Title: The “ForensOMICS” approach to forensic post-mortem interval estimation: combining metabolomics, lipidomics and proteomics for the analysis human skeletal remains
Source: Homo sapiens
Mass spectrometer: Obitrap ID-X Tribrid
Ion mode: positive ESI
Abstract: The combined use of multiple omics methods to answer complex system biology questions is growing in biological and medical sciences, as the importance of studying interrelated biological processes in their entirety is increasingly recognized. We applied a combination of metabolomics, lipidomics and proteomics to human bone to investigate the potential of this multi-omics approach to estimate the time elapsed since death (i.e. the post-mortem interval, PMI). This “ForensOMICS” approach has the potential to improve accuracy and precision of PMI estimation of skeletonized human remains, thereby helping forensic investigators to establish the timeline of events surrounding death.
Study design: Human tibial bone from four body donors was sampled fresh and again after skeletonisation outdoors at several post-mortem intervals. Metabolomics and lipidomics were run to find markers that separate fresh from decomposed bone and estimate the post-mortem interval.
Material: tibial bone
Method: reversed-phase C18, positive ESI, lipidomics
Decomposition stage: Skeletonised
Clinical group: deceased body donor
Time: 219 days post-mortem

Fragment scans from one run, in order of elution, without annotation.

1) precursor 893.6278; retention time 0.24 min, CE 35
106.9325 (63)
133.0857 (96)
142.0942 (69)
166.8792 (67)
170.2078 (70)
211.0685 (85)
252.1840 (86)
351.1733 (99)
631.9897 (87)
830.6917 (100)

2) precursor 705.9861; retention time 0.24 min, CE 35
89.0603 (60)
119.8557 (40)
130.0731 (33)
133.0868 (100)
170.1747 (35)
318.6879 (44)
388.2372 (34)

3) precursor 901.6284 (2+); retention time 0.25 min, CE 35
157.6293 (10)
173.4158 (12)
173.4563 (100)
173.4667 (47)
194.1211 (9)
244.6763 (10)
291.7228 (9)
375.1951 (10)
483.0410 (11)
603.5349 (19)
788.3501 (10)
1570.9452 (11)

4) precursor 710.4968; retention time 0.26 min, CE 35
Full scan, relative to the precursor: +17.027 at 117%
87.0447 (39)
89.0604 (100)
94.9818 (39)
133.0867 (80)
134.1787 (36)
156.8105 (35)
186.1947 (40)
326.8125 (33)
360.3529 (35)
362.3329 (36)
395.6629 (33)
409.4087 (32)
584.3658 (40)
613.6514 (39)

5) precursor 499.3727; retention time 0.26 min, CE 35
89.0600 (100)
105.0708 (40)
107.1217 (44)
133.0860 (54)
146.0204 (55)
146.9187 (44)
164.9207 (79)
177.1122 (47)
183.1991 (45)
242.3028 (38)
262.0980 (39)
294.8787 (91)
362.8681 (57)
406.9298 (38)

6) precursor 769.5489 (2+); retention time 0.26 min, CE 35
133.0861 (84)
173.4557 (100)
173.4654 (80)
177.1125 (61)
221.1389 (35)
273.0967 (16)
304.3023 (16)
341.3424 (22)
486.6413 (16)
761.5354 (16)
769.5475 (22)
805.7562 (16)
964.2566 (16)
1525.6199 (17)

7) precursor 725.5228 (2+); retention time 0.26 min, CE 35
133.0861 (33)
152.7991 (8)
173.4577 (100)
173.4671 (22)
177.1123 (23)
179.8557 (8)
190.1637 (8)
221.1392 (9)
249.7469 (9)
263.4370 (12)
624.2026 (10)
709.5975 (11)
926.1434 (11)
934.8547 (11)

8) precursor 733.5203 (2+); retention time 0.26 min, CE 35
133.0860 (56)
173.4616 (100)
177.1124 (30)
197.3244 (13)
208.7131 (14)
303.6234 (16)
325.1034 (17)
379.5921 (15)
482.1550 (14)
700.1516 (15)
717.5229 (14)
919.5751 (19)
1078.0223 (15)
1212.8228 (17)

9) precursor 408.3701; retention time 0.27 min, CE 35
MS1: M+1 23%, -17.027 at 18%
89.0600 (76)
175.9236 (41)
195.1231 (100)
196.1269 (49)
357.2481 (42)
370.8998 (39)

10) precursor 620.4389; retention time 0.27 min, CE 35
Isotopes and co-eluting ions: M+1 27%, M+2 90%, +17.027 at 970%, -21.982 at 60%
89.0598 (41)
92.0216 (15)
121.0647 (19)
124.8723 (15)
133.0861 (45)
136.9012 (16)
198.1806 (14)
216.1136 (15)
227.9387 (15)
233.1911 (17)
277.2171 (23)
449.2434 (17)
603.4124 (28)
620.4426 (100)

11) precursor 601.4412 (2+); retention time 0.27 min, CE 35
133.0861 (55)
173.4553 (75)
173.4644 (100)
177.1124 (19)
219.1366 (13)
236.8822 (14)
239.0692 (16)
244.0342 (13)
268.0996 (13)
358.2262 (13)
421.9832 (18)
574.2009 (13)
651.5212 (15)
760.0351 (15)

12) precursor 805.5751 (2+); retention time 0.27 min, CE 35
158.4197 (14)
169.5256 (12)
173.4569 (100)
173.4664 (32)
178.0240 (14)
321.0571 (15)
384.7660 (15)
406.1771 (15)
439.0630 (16)
797.8845 (18)
902.2388 (19)
1097.2391 (17)
1328.1915 (19)
1473.9148 (18)

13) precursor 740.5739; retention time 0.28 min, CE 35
89.0598 (98)
108.1350 (61)
122.8367 (62)
130.9832 (69)
133.0863 (100)
161.8813 (66)
300.1355 (84)
470.8160 (86)

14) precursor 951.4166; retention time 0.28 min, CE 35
96.9473 (51)
119.1097 (58)
204.0474 (76)
288.2333 (88)
465.9133 (86)
466.9240 (92)
524.5232 (100)
756.5971 (99)

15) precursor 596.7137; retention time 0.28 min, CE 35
75.0145 (50)
89.0597 (100)
133.0861 (57)
286.3422 (56)
300.8797 (47)
428.2252 (49)
573.3513 (54)

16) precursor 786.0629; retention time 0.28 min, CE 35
89.0452 (49)
94.0507 (52)
100.9720 (51)
109.9485 (58)
127.9396 (72)
160.8425 (88)
169.2191 (69)
206.7555 (83)
221.9112 (80)
274.0233 (75)
377.4126 (92)
426.6591 (100)
502.2027 (88)
628.7821 (90)

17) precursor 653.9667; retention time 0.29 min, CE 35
128.8907 (87)
129.0277 (100)
248.1299 (100)
373.2181 (90)
452.3744 (94)

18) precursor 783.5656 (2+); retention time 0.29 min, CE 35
150.1755 (7)
173.4535 (21)
173.4630 (100)
228.5045 (8)
268.3181 (8)
348.1004 (10)
408.2603 (8)
919.0475 (11)
1189.6541 (10)
1323.0757 (9)
1349.8561 (10)
1379.8197 (10)

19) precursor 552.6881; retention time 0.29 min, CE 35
89.0598 (88)
91.8973 (39)
124.9842 (36)
133.0863 (100)
147.0062 (37)
484.2573 (41)
488.1273 (36)
497.2770 (36)

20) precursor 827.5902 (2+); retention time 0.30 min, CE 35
147.3400 (33)
147.3503 (27)
147.3601 (70)
147.3688 (29)
173.4547 (46)
173.4641 (100)
250.3152 (21)
263.7897 (20)
276.2871 (22)
341.1567 (21)
366.8928 (22)
376.2550 (21)
478.7051 (23)
561.7886 (23)

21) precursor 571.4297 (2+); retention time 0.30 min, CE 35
133.0859 (30)
173.4620 (100)
177.1123 (11)
236.8658 (6)
265.9790 (6)
368.8238 (8)
371.2293 (9)
372.2332 (9)
408.6056 (5)
408.6349 (6)
472.8456 (7)
555.4383 (17)
561.8693 (6)
573.3623 (10)

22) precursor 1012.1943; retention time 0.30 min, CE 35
102.1047 (45)
125.0269 (54)
133.0856 (73)
154.1748 (68)
156.0017 (64)
215.1618 (73)
294.6887 (85)
502.3488 (94)
543.6294 (81)
927.0088 (100)

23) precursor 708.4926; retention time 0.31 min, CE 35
89.0602 (31)
126.0648 (15)
133.0868 (32)
277.2179 (16)
383.1432 (20)
439.2090 (38)
495.2716 (86)
535.7361 (16)
551.3340 (38)
607.3956 (48)
645.5278 (14)
663.4606 (91)
691.4680 (27)
708.5005 (100)

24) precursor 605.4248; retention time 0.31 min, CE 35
214.0268 (7)
218.1653 (8)
260.2094 (8)
269.0940 (7)
605.4243 (100)

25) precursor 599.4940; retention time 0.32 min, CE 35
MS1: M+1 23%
89.0600 (100)
133.0865 (80)
140.8852 (30)
164.8478 (39)
267.2321 (40)
298.7667 (33)
325.7220 (36)
439.1096 (38)
599.4947 (76)

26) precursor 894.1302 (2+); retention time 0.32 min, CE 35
172.3178 (10)
173.4538 (16)
173.4630 (100)
200.9836 (9)
340.4852 (9)
419.0865 (11)
519.1542 (10)
524.3715 (11)
708.1847 (10)
860.0493 (10)
891.6887 (10)
919.3862 (10)
1013.9506 (11)
1469.9690 (12)

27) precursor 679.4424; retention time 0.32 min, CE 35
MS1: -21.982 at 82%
91.1155 (24)
350.7384 (20)
411.9932 (25)
540.1935 (29)
599.0117 (21)
679.4407 (100)

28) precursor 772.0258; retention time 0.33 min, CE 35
89.0597 (100)
91.9812 (32)
97.8550 (32)
118.0957 (42)
119.1242 (41)
162.8791 (54)
186.2060 (55)
220.7752 (68)
233.8604 (55)
274.3228 (70)
343.7432 (59)
455.1814 (61)
483.4764 (59)

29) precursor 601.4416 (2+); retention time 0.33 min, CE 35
129.3456 (8)
132.7307 (8)
133.0860 (40)
144.2262 (8)
173.4541 (34)
173.4637 (100)
177.1126 (13)
194.9359 (11)
197.5077 (10)
233.3616 (9)
434.7839 (10)
507.0387 (10)
575.4463 (11)
1081.9855 (10)

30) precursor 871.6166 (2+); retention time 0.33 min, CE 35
147.3377 (22)
147.3476 (33)
147.3574 (69)
147.3666 (33)
173.4570 (100)
173.4663 (38)
223.7100 (23)
311.7696 (21)
316.1519 (21)
335.3884 (23)
402.2255 (21)
414.5533 (28)
768.4429 (23)
1277.6785 (22)

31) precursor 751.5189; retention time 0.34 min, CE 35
89.0595 (6)
99.0920 (7)
103.9954 (6)
119.0770 (7)
181.1476 (8)
199.1241 (10)
225.2738 (10)
238.9525 (10)
265.8886 (9)
282.0643 (10)
287.7694 (10)
353.9822 (11)
632.4807 (10)
751.5188 (100)

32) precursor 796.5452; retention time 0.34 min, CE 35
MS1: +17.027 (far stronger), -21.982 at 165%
101.0593 (21)
162.9740 (30)
206.1920 (31)
217.8517 (31)
227.2003 (35)
259.1649 (36)
317.8632 (39)
328.7940 (35)
409.7043 (47)
454.7289 (42)
463.0774 (40)
796.5476 (100)

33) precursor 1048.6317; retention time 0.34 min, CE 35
116.1161 (60)
265.8024 (81)
442.6951 (100)
502.9165 (88)

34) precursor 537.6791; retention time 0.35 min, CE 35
89.0596 (71)
121.8311 (66)
133.0860 (100)
252.7630 (64)
448.8920 (65)
461.0278 (61)

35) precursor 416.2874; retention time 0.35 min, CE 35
89.0599 (100)
93.8697 (49)
133.0863 (73)
139.9403 (43)
223.1157 (47)
340.7785 (59)

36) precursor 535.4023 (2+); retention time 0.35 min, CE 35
133.0860 (61)
159.1956 (12)
173.4557 (100)
173.4655 (81)
177.1124 (29)
202.8229 (12)
221.1383 (15)
271.8443 (13)
316.8527 (12)
406.7521 (23)
417.6730 (15)
655.9273 (14)
928.0717 (15)
997.0262 (14)

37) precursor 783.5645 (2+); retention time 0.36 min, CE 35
136.9387 (15)
168.6124 (15)
173.4555 (100)
173.4652 (98)
212.9929 (16)
233.2734 (15)
248.0739 (19)
257.6773 (15)
277.6408 (15)
328.3500 (17)
679.5312 (18)
689.2758 (18)
1521.0613 (23)
1522.0691 (22)

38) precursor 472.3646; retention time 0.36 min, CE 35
89.0599 (100)
149.8164 (94)
214.2680 (96)
265.8216 (86)
450.8583 (89)

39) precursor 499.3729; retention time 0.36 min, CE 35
94.0716 (43)
104.9647 (43)
133.0860 (97)
164.9205 (74)
294.8790 (100)
308.1290 (46)
329.3578 (51)
362.8678 (45)
407.3574 (46)
418.1879 (42)

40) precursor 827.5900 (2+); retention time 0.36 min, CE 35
147.3548 (72)
147.3640 (46)
147.3745 (27)
173.4563 (100)
173.4657 (71)
265.8495 (23)
422.5154 (27)
438.5569 (26)
531.0574 (26)
763.3799 (33)
827.5870 (38)
1297.8149 (24)
1321.1896 (23)
1609.1226 (36)

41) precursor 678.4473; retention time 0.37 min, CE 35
90.2063 (10)
91.2572 (9)
119.5026 (10)
135.3753 (8)
158.3992 (9)
173.4539 (15)
173.4631 (100)
196.1640 (9)
344.5466 (11)
356.5387 (10)
461.5941 (10)
474.7222 (10)

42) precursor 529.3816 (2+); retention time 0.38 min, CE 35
119.1057 (20)
130.9910 (19)
133.0863 (26)
143.0492 (18)
173.4555 (100)
173.4652 (89)
180.0570 (19)
215.5644 (21)
223.3857 (20)
226.5959 (18)
244.0547 (20)
287.9926 (22)
615.0533 (24)
945.6915 (25)

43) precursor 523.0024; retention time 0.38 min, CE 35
89.0599 (100)
90.9347 (45)
119.0211 (53)
158.9885 (53)
168.8747 (50)
190.0385 (45)
249.1966 (48)
326.0343 (47)
451.0959 (51)

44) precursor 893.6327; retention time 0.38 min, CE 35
101.8708 (47)
104.1240 (55)
108.1031 (45)
133.0861 (100)
282.3443 (84)
437.4504 (86)

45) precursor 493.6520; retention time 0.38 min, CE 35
82.0503 (54)
89.0598 (100)
117.0084 (58)
119.1215 (52)
170.9988 (60)
200.8982 (57)
209.1302 (52)

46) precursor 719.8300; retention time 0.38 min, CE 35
103.9340 (54)
105.0384 (61)
133.0867 (100)
152.9815 (56)
161.0862 (54)
210.9283 (65)
407.3789 (58)

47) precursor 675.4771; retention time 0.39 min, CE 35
89.0597 (100)
99.9063 (38)
118.8687 (33)
133.0862 (46)
142.8892 (31)
249.7897 (37)
256.7467 (31)
270.7778 (36)
306.8530 (37)
389.8843 (32)
526.1021 (32)

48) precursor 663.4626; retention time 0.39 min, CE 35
112.9348 (7)
327.0795 (16)
383.1419 (23)
439.2046 (27)
469.9781 (5)
495.2676 (37)
551.3302 (27)
607.3931 (31)
663.4656 (100)

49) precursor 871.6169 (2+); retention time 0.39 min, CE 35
147.3439 (23)
147.3545 (50)
147.3647 (33)
158.7315 (17)
173.4538 (20)
173.4630 (100)
185.3144 (16)
280.1130 (16)
306.7094 (15)
541.6057 (18)
634.9692 (18)
669.7328 (15)
847.5419 (18)
1503.1658 (17)

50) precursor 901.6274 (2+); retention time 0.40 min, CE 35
158.7134 (6)
166.2834 (8)
173.4597 (100)
176.6534 (7)
187.1274 (8)
221.8918 (8)
262.5323 (8)
265.5027 (10)
353.2193 (9)
1091.4849 (10)
1152.3208 (10)
1570.4077 (10)

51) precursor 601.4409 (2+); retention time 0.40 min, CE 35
133.0862 (49)
137.6188 (15)
142.6886 (13)
157.1188 (14)
171.0239 (14)
173.4544 (37)
173.4643 (100)
177.1130 (25)
218.2294 (15)
218.4446 (16)
539.4953 (17)
604.9194 (16)
772.1728 (20)
1135.7883 (17)

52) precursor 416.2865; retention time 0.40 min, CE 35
89.0598 (100)
110.9147 (64)
133.1756 (58)
225.9297 (59)
251.1405 (53)
312.8579 (59)
371.2307 (70)

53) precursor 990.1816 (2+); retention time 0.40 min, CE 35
173.4605 (100)
214.7517 (8)
239.4480 (8)
285.5295 (8)
332.6719 (7)
351.1055 (8)
503.8035 (9)
582.0923 (9)
582.1483 (8)
755.6138 (8)
757.4781 (8)
856.2413 (8)
1167.9874 (8)
1296.2135 (9)

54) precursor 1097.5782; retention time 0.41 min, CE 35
160.1329 (79)
190.9061 (87)
226.9611 (88)
258.7553 (87)
425.0797 (100)
705.0364 (96)
707.5894 (100)

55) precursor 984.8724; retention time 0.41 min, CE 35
117.1058 (51)
125.1583 (53)
125.9241 (59)
133.1109 (53)
136.8860 (63)
200.9109 (66)
237.2244 (80)
250.2857 (65)
333.2191 (82)
369.1093 (79)
480.0132 (79)
812.9460 (100)

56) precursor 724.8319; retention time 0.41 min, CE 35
89.0603 (100)
98.9278 (42)
109.0541 (39)
113.8774 (41)
133.0871 (65)
172.9016 (42)
287.3450 (39)
321.1687 (43)
349.8090 (41)
405.0417 (36)
408.2079 (42)

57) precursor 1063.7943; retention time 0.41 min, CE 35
106.0131 (47)
117.9220 (48)
249.9807 (72)
373.9784 (100)
378.4308 (73)
730.5443 (75)
871.2181 (75)
1042.5764 (80)

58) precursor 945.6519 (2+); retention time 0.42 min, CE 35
173.4555 (96)
173.4653 (100)
206.6214 (15)
208.2148 (17)
219.4538 (16)
240.6115 (17)
383.9842 (17)
532.8712 (18)
538.8708 (16)
539.3828 (18)
630.7473 (18)
894.8214 (16)
1448.5675 (21)
1581.6147 (20)

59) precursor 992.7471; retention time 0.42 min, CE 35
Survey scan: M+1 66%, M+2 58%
133.0858 (71)
136.9158 (64)
284.0866 (78)
476.5492 (88)
491.4917 (98)
754.8092 (100)

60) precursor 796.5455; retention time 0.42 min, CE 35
97.0792 (12)
123.8368 (16)
125.1059 (15)
127.0629 (15)
190.0136 (20)
227.2013 (41)
379.0727 (22)
386.7901 (24)
796.5469 (100)
